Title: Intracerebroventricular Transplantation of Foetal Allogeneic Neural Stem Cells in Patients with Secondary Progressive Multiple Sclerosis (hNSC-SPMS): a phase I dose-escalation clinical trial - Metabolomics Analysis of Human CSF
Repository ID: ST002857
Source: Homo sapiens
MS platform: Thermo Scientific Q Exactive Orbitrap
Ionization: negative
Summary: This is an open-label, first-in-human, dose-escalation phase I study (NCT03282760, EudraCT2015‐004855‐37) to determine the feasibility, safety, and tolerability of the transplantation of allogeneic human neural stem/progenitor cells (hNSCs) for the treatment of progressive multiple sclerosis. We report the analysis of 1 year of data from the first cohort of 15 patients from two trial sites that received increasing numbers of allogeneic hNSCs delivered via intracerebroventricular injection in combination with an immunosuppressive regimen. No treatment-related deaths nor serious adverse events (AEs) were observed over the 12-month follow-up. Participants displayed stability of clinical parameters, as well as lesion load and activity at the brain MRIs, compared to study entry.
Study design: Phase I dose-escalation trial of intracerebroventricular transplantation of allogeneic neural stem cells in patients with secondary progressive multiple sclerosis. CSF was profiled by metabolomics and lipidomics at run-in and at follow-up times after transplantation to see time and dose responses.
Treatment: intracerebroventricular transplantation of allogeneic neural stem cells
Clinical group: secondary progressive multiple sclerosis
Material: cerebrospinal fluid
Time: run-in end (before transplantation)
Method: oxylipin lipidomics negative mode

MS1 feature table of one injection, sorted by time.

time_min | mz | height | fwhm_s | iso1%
3.28 | 419.051 | 2.1e4 | 10 | -
3.29 | 300.043 | 2.1e5 | 3 | -
3.29 | 316.057 | 1.7e5 | 3 | -
3.29 | 227.165 | 1.1e5 | 6 | 15
3.29 | 403.946 | 9.9e4 | 3 | 23
3.29 | 301.041 | 9.4e4 | 3 | -
3.29 | 370.977 | 8.3e4 | 3 | -
3.29 | 413.975 | 7.3e4 | 3 | -
3.29 | 371.975 | 7.2e4 | 3 | -
3.29 | 240.064 | 6.9e4 | 11 | -
3.29 | 292.015 | 5.0e4 | 3 | -
3.29 | 293.013 | 3.7e4 | 3 | -
3.29 | 435.991 | 3.4e4 | 1 | -
3.29 | 383.033 | 3.3e4 | 2 | -
3.29 | 399.010 | 2.9e4 | 2 | -
3.29 | 405.089 | 2.7e4 | 2 | -
3.29 | 405.027 | 2.5e4 | 3 | -
3.29 | 463.957 | 2.3e4 | 3 | -
3.29 | 128.958 | 2.1e4 | 2 | -
3.29 | 359.003 | 1.8e4 | 2 | -
3.29 | 407.069 | 2.8e5 | 2 | 24
3.29 | 385.024 | 2.3e5 | 2 | 19
3.29 | 320.033 | 2.0e5 | 3 | 11
3.29 | 287.045 | 1.5e5 | 3 | -
3.29 | 375.024 | 1.2e5 | 3 | 27
3.29 | 357.015 | 1.1e5 | 2 | 25
3.29 | 272.992 | 1.1e5 | 2 | -
3.29 | 180.973 | 9.9e4 | 72 | -
3.29 | 419.960 | 9.6e4 | 3 | -
3.29 | 421.084 | 8.8e4 | 2 | -
3.29 | 208.975 | 8.2e4 | 3 | -
3.29 | 418.962 | 7.8e4 | 3 | -
3.29 | 321.030 | 7.2e4 | 2 | -
3.29 | 454.981 | 7.0e4 | 2 | -
3.29 | 227.986 | 6.7e4 | 3 | -
3.29 | 686.013 | 6.7e4 | 2 | 65
3.29 | 434.991 | 6.7e4 | 2 | -
3.29 | 154.946 | 6.5e4 | 3 | -
3.29 | 245.996 | 5.8e4 | 2 | -
3.29 | 527.021 | 5.6e4 | 2 | 41
3.29 | 228.983 | 5.4e4 | 2 | -
3.29 | 461.960 | 4.9e4 | 3 | -
3.29 | 364.931 | 4.7e4 | 1 | -
3.29 | 246.994 | 4.6e4 | 2 | -
3.29 | 297.580 | 4.4e4 | 2 | -
3.29 | 397.003 | 3.9e4 | 2 | -
3.29 | 453.013 | 3.7e4 | 2 | -
3.29 | 561.975 | 3.6e4 | 2 | -
3.29 | 431.031 | 3.4e4 | 3 | -
3.29 | 393.053 | 3.1e4 | 2 | -
3.29 | 436.970 | 3.0e4 | 1 | -
3.29 | 744.141 | 3.0e4 | 40 | -
3.29 | 446.995 | 3.0e4 | 2 | -
3.29 | 282.995 | 3.0e4 | 3 | -
3.29 | 215.004 | 2.9e4 | 4 | -
3.29 | 359.084 | 2.9e4 | 3 | -
3.29 | 421.957 | 2.8e4 | 1 | -
3.29 | 507.031 | 2.6e4 | 1 | -
3.29 | 468.977 | 2.5e4 | 1 | -
3.29 | 435.099 | 2.4e4 | 2 | -
3.29 | 732.177 | 2.3e4 | 88 | -
3.29 | 409.931 | 2.2e4 | 3 | -
3.29 | 486.950 | 2.1e4 | 2 | -
3.29 | 410.930 | 2.1e4 | 2 | -
3.29 | 256.236 | 2.0e4 | 78 | -
3.29 | 228.966 | 2.0e4 | 1 | -
3.29 | 368.977 | 1.9e4 | 3 | -
3.29 | 280.989 | 1.8e4 | 22 | -
3.30 | 301.006 | 1.0e5 | 3 | -
3.30 | 420.958 | 5.9e4 | 2 | -
3.30 | 400.989 | 5.5e4 | 2 | -
3.30 | 385.012 | 4.6e4 | 2 | -
3.30 | 416.962 | 3.7e4 | 2 | -
3.30 | 407.006 | 3.7e4 | 3 | -
3.30 | 159.978 | 3.2e4 | 80 | -
3.30 | 296.512 | 3.1e4 | 3 | -
3.30 | 487.947 | 2.9e4 | 2 | -
3.30 | 210.955 | 2.7e4 | 2 | -
3.30 | 222.680 | 2.4e4 | 5 | -
3.30 | 118.926 | 6.2e4 | 12 | -
3.30 | 134.864 | 1.9e4 | 5 | -
3.31 | 421.244 | 3.3e4 | 2 | -
3.32 | 283.192 | 2.7e4 | 10 | -
3.32 | 261.098 | 2.2e4 | 10 | -
3.32 | 191.107 | 2.4e4 | 5 | -
3.33 | 177.091 | 3.2e4 | 4 | -
3.34 | 285.207 | 3.1e4 | 8 | -
3.34 | 202.939 | 1.9e4 | 55 | -
3.35 | 243.160 | 8.3e4 | 5 | -
3.36 | 325.202 | 2.1e4 | 2 | -
3.37 | 329.233 | 1.8e5 | 4 | 24
3.38 | 297.244 | 3.5e4 | 58 | -
3.38 | 304.914 | 3.2e4 | 77 | -
3.38 | 267.072 | 2.8e4 | 90 | -
3.38 | 135.047 | 4.4e4 | 57 | -
3.38 | 166.086 | 3.4e4 | 89 | -
3.39 | 355.028 | 2.3e5 | 5 | -
3.39 | 158.978 | 1.7e5 | 99 | -
3.39 | 373.953 | 1.1e5 | 7 | -
3.39 | 381.966 | 1.7e5 | 5 | -
